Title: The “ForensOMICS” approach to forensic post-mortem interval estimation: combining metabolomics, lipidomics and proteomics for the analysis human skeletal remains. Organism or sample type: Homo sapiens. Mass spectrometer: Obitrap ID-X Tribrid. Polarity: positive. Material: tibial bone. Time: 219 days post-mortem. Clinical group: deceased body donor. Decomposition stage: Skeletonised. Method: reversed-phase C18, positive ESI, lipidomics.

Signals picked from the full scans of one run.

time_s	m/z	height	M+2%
380	901.627	7.8e5	-
380	843.585	7.2e5	-
380	607.097	6.6e5	-
380	519.044	6.5e5	-
380	526.397	5.9e5	-
380	761.550	5.3e5	-
380	598.088	4.9e5	-
380	710.559	4.8e5	-
380	793.067	4.3e5	-
380	817.646	4.3e5	-
380	696.579	4.1e5	-
380	750.551	4.1e5	-
380	637.117	4.0e5	-
380	735.601	3.6e5	-
380	713.012	3.4e5	-
380	752.628	3.2e5	-
380	746.528	2.9e5	-
380	627.104	2.7e5	-
380	909.626	2.5e5	-
380	809.684	2.2e5	-
380	740.040	2.2e5	-
380	705.555	2.2e5	-
380	510.368	2.0e5	-
380	622.775	2.0e5	-
380	492.456	1.9e5	-
380	378.360	1.0e6	-
380	712.510	9.6e5	-
380	572.434	8.3e5	-
380	614.450	5.0e5	-
380	638.975	4.9e5	-
380	580.431	4.7e5	-
380	1154.787	2.1e5	-
380	607.459	1.9e5	-
381	578.080	8.0e5	-
381	832.638	6.5e5	-
381	749.040	6.3e5	-
381	866.100	4.8e5	-
381	1131.709	4.0e5	-
381	1109.728	4.0e5	-
381	546.433	3.5e5	-
381	642.447	2.5e5	-
381	542.426	2.3e5	-
381	429.374	2.3e5	-
381	575.415	2.1e5	-
382	664.493	1.0e6	-
382	879.614	9.0e5	-
382	993.752	6.9e5	-
382	773.621	4.5e5	-
382	898.638	3.5e5	-
382	968.169	3.3e5	-
382	804.570	3.1e5	-
382	695.514	3.1e5	-
382	753.588	2.1e5	-
382	596.542	2.1e5	-
382	990.181	2.0e5	-
384	897.636	8.1e5	-
384	445.381	5.2e5	-
384	901.586	2.0e5	-
385	461.366	2.3e5	-
385	672.555	2.2e5	-
385	492.867	2.1e5	-
385	832.690	2.0e5	-
385	704.549	3.9e5	-
385	1197.886	2.2e5	-
385	1171.867	2.2e5	-
385	745.589	1.8e5	-
386	725.559	8.2e5	-
386	721.588	2.4e5	-
386	641.780	2.1e5	-
386	542.516	5.1e5	-
386	577.521	3.4e5	-
386	698.517	2.9e5	-
386	624.959	2.8e5	-
386	761.204	2.6e5	-
386	1029.731	2.4e5	-
386	504.369	2.0e5	-
387	766.562	7.4e5	-
388	793.578	3.6e5	-
389	533.720	9.8e5	-
389	760.203	3.4e5	-
389	608.100	2.9e5	-
389	710.570	2.8e5	-
389	583.746	2.6e5	-
389	602.475	2.5e5	-
389	627.438	2.5e5	-
389	682.575	2.3e5	-
389	762.202	2.2e5	-
389	823.077	2.1e5	-
389	667.530	1.9e5	-
389	510.368	1.9e5	-
389	563.070	9.5e5	-
389	483.378	7.4e5	-
389	705.014	6.7e5	-
389	364.344	6.7e5	-
389	563.739	4.9e5	-
389	438.344	4.4e5	-
389	448.339	3.4e5	-
389	665.799	3.4e5	-
389	691.510	2.9e5	-
389	485.358	2.7e5	-
389	552.485	2.2e5	-
389	425.313	2.1e5	-
389	384.298	2.0e5	-
390	782.571	2.4e5	-
390	601.473	1.0e6	-
390	1081.804	9.0e5	-
390	756.536	8.7e5	-
390	1037.778	8.5e5	-
390	901.627	8.2e5	-
390	920.690	7.8e5	-
390	607.431	7.4e5	-
390	905.698	6.8e5	-
390	1096.796	6.6e5	-
390	676.493	6.2e5	-
390	636.782	6.0e5	-
390	865.598	5.7e5	-
390	1192.805	5.5e5	-
390	923.641	5.5e5	-
390	629.505	5.2e5	-
390	629.470	5.2e5	-
390	849.725	5.0e5	-
390	945.653	4.8e5	-
390	822.576	4.7e5	-
390	612.429	4.7e5	-
390	880.617	4.7e5	-
390	436.401	4.6e5	-
390	1009.747	4.3e5	-
390	423.389	3.9e5	-
390	453.400	3.8e5	-
390	524.454	3.8e5	-
390	833.642	3.7e5	-
390	480.428	3.6e5	-
390	835.622	3.2e5	-
390	409.374	3.1e5	-
390	693.556	2.8e5	-
390	834.706	2.7e5	-
390	779.051	2.7e5	-
390	783.568	2.7e5	-
390	967.667	2.7e5	-
390	651.486	2.6e5	-
390	801.064	2.5e5	-
390	718.530	2.4e5	-
390	607.459	2.4e5	-
390	788.235	2.4e5	-
390	990.184	2.3e5	-
390	745.589	2.3e5	-
390	641.541	2.2e5	-
390	849.601	2.2e5	-
390	643.482	2.2e5	-
390	740.040	2.1e5	-
390	525.045	2.1e5	-
390	520.334	2.1e5	-
390	603.536	2.0e5	-
390	903.131	2.0e5	-
390	710.160	2.0e5	-
390	868.593	1.9e5	-
391	642.517	2.7e5	-
392	848.721	8.3e5	-
392	623.388	7.3e5	-
392	702.504	5.0e5	-
392	823.700	4.4e5	-
392	749.617	4.2e5	-
392	642.481	3.0e5	-
392	766.644	4.7e5	-
392	696.478	2.8e5	-
394	679.450	2.8e5	-
395	796.681	2.0e5	-
395	625.553	9.9e5	-
395	1199.775	9.7e5	-
395	729.593	9.4e5	-
395	964.716	7.8e5	-
395	772.616	7.4e5	-
395	861.672	5.8e5	-
395	570.422	5.1e5	-
395	549.064	4.7e5	-
395	583.413	4.7e5	-
395	844.588	4.7e5	-
395	946.156	4.0e5	-
395	585.443	3.8e5	-
395	476.308	3.4e5	-
395	739.539	3.4e5	-
395	700.559	3.4e5	-
395	523.416	3.2e5	-
395	528.440	3.2e5	-
395	1082.807	3.0e5	-
395	733.588	2.9e5	-
395	1185.851	2.8e5	-
395	789.615	2.7e5	-
395	748.572	2.2e5	-
395	646.502	2.1e5	-
395	950.728	2.0e5	-
395	563.432	2.0e5	-
395	848.633	2.0e5	-
395	990.182	2.0e5	-
396	640.538	3.6e5	-
396	673.531	3.1e5	-
396	531.388	2.7e5	-
396	717.559	2.6e5	-
396	1126.831	2.5e5	-
396	575.415	2.3e5	-
396	700.236	2.3e5	-
396	910.648	2.2e5	-
396	619.441	2.2e5	-
396	550.922	1.9e5	-
397	601.605	3.6e5	-
397	908.653	2.4e5	-
397	656.789	2.4e5	-
397	622.775	2.3e5	-
397	652.452	2.3e5	-
397	514.393	2.1e5	-
397	752.518	1.9e5	-
398	651.123	3.7e5	-
398	663.487	1.8e5	-
399	548.730	8.4e5	-
399	622.106	6.0e5	-
399	483.880	4.5e5	-
399	710.595	4.5e5	-
399	558.475	3.6e5	-
399	805.575	3.4e5	-
399	666.133	3.4e5	-
399	598.420	3.3e5	-
399	539.720	2.8e5	-
399	674.001	2.8e5	-
399	888.614	2.2e5	-
399	514.424	1.9e5	-
400	660.988	6.6e5	-
400	554.061	5.1e5	-
400	485.358	1.8e5	-
401	385.348	6.5e5	-
401	524.376	4.8e5	-
401	466.376	4.7e5	-
401	583.077	4.6e5	-
401	421.354	4.5e5	-
401	664.530	3.1e5	-
401	392.376	3.0e5	-
401	514.378	2.9e5	-
401	506.395	2.9e5	-
401	646.973	2.8e5	-
401	664.493	2.4e5	-
401	705.516	2.3e5	-
401	463.846	2.3e5	-
401	931.638	1.9e5	-
401	612.470	1.8e5	-
401	800.061	9.2e5	-
401	1008.743	6.1e5	-
401	728.590	5.3e5	-
401	760.580	5.2e5	-
401	902.630	4.9e5	-
401	846.706	4.4e5	-
401	924.142	4.2e5	-
401	524.418	3.8e5	-
401	815.080	3.6e5	-
401	718.538	3.1e5	-
401	661.529	2.7e5	-
401	538.448	2.4e5	-
401	565.540	2.3e5	-
401	711.598	2.3e5	-
401	674.502	2.2e5	-
401	696.014	2.2e5	-
401	564.073	2.0e5	-
401	378.332	1.9e5	-
401	510.368	1.9e5	-
402	568.402	5.8e5	-
402	965.720	3.2e5	-
402	1141.825	3.0e5	-
402	966.698	2.7e5	-
402	683.502	2.4e5	-
402	642.446	2.4e5	-
402	594.510	2.2e5	-
402	515.401	2.1e5	-
402	710.159	2.0e5	-
402	631.615	3.1e5	-
404	505.893	9.0e5	-
404	727.027	7.2e5	-
404	683.001	7.1e5	-
404	492.365	5.1e5	-
404	392.339	3.9e5	-
404	460.393	3.4e5	-
404	607.458	2.9e5	-
404	681.580	2.9e5	-
404	665.584	2.4e5	-
404	720.555	2.4e5	-
404	678.497	2.3e5	-
404	378.322	2.1e5	-
404	444.334	2.1e5	-
404	661.490	1.8e5	-
404	1095.875	1.8e5	-
405	492.480	9.6e5	-
405	736.611	5.7e5	-
405	469.864	2.6e5	-
406	568.443	2.4e5	-
406	662.549	2.1e5	-
406	610.578	7.9e5	-
406	784.587	5.1e5	-
406	532.472	4.5e5	-
406	537.537	3.4e5	-
406	536.405	3.3e5	-
406	538.540	2.0e5	-
407	534.490	2.9e5	-
407	686.506	2.4e5	-
407	722.595	2.2e5	-
407	552.501	1.9e5	-
407	627.772	1.8e5	-
408	730.535	2.4e5	-
409	700.573	4.4e5	-
409	512.505	2.2e5	-
409	463.345	2.1e5	-
409	556.531	8.9e5	-
409	652.451	7.7e5	-
409	586.440	6.7e5	-
409	641.779	2.1e5	-
409	583.746	2.1e5	-
410	572.526	3.6e5	-
410	416.367	3.0e5	-
410	492.867	2.2e5	-
410	607.393	2.0e5	-
411	587.444	2.5e5	-
411	539.505	2.1e5	-
411	938.678	1.9e5	-
412	575.459	3.8e5	-
412	584.563	2.4e5	-
413	866.602	2.5e5	-
414	518.495	4.6e5	-
414	558.487	4.0e5	-
414	665.799	3.5e5	-
414	563.552	2.9e5	-
414	504.369	2.0e5	-
414	536.505	8.1e5	-
414	915.603	2.8e5	-
415	589.605	4.2e5	-
415	835.623	2.0e5	-
417	728.657	1.0e6	18
417	880.116	8.3e5	-
417	591.490	7.9e5	-
417	534.054	7.8e5	-
417	658.477	5.2e5	-
417	602.946	2.7e5	-
417	568.444	2.6e5	-
417	578.749	2.5e5	-
417	630.478	2.3e5	-
417	793.569	2.3e5	-
417	727.530	2.2e5	-
417	552.485	2.2e5	-
417	718.028	2.2e5	-
417	563.432	2.1e5	-
417	463.345	2.1e5	-
417	575.415	1.9e5	-
417	849.600	1.8e5	-
417	648.499	3.2e5	-
417	921.694	2.8e5	-
417	946.657	2.1e5	-
417	710.521	1.9e5	-
417	674.001	1.8e5	-
418	651.569	6.1e5	-
418	525.045	2.2e5	-
418	492.457	2.2e5	-
418	801.064	2.0e5	-
418	450.381	1.9e5	-
419	1026.322	5.3e5	-
419	1002.290	3.5e5	-
419	564.074	2.1e5	-
419	705.517	1.9e5	-
419	1030.320	1.9e5	-
421	998.291	1.0e6	-
421	1027.323	5.3e5	-
421	678.509	3.4e5	-
422	550.421	6.7e5	-
422	1028.322	5.7e5	-
422	696.598	2.7e5	-
422	677.585	2.4e5	-
422	680.809	2.2e5	-
422	607.460	2.1e5	-
422	484.383	1.9e5	-
422	622.107	5.9e5	-
422	636.448	5.3e5	-
422	990.181	2.8e5	-
422	695.513	2.2e5	-
422	793.568	2.1e5	-
422	656.457	1.9e5	-
423	650.514	2.8e5	-
423	514.378	2.0e5	-
423	381.328	9.7e5	-
423	566.552	3.8e5	-
425	695.595	5.7e5	-
425	881.119	2.2e5	-
425	444.334	2.1e5	-
425	922.670	4.1e5	-
425	692.514	3.7e5	-
425	779.653	2.9e5	-
425	1126.833	2.8e5	-
425	950.728	2.4e5	-
425	619.441	2.3e5	-
425	783.568	2.1e5	-
427	705.527	7.7e5	-
427	568.531	5.6e5	-
427	566.516	5.2e5	-
427	676.565	4.5e5	-
427	540.552	3.7e5	-
427	562.521	3.3e5	-
427	772.662	3.2e5	-
